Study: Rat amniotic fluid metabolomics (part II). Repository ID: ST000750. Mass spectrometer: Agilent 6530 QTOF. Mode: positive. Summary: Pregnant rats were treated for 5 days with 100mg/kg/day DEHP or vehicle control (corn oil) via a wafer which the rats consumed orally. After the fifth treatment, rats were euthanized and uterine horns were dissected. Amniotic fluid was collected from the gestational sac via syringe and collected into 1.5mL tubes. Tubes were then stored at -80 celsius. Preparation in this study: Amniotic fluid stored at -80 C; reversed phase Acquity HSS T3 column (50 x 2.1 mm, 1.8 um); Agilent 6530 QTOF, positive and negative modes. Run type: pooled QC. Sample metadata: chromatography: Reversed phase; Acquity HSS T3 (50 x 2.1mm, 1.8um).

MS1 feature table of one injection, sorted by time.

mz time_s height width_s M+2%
864.514 1437 4.6e3 5 -
476.314 1438 1.3e4 4 -
783.548 1438 4.9e3 6 -
790.537 1438 4.9e3 13 -
846.529 1438 3.9e3 2 -
776.027 1438 5.6e3 2 -
788.027 1438 5.5e3 3 -
840.512 1438 5.3e3 3 -
752.042 1438 5.0e3 2 -
799.534 1438 4.8e3 5 -
783.024 1438 4.3e3 3 -
749.035 1439 2.7e4 2 -
400.764 1439 1.8e4 8 -
787.528 1439 1.6e4 3 -
380.251 1439 1.2e4 8 -
401.763 1439 9.1e3 8 -
759.551 1439 6.0e3 3 -
758.019 1439 5.5e3 2 -
757.027 1439 4.5e3 4 -
373.262 1439 4.4e3 3 -
381.249 1439 6.8e3 8 -
732.034 1440 9.0e3 6 -
831.568 1443 6.2e3 6 -
761.036 1443 2.7e4 4 -
799.524 1443 6.2e3 3 -
770.024 1443 4.4e3 6 -
852.548 1443 4.1e3 5 -
749.036 1444 2.0e4 4 -
788.026 1444 8.0e3 4 -
768.554 1444 2.1e4 4 -
478.330 1444 9.1e3 5 -
413.251 1444 5.2e3 4 -
755.035 1444 4.7e3 3 -
783.027 1444 3.9e3 2 -
774.044 1445 1.7e4 4 -
790.534 1445 1.2e4 4 -
403.755 1445 7.7e3 3 -
813.033 1445 6.3e3 3 -
724.532 1445 5.6e3 3 -
707.542 1445 2.4e4 3 -
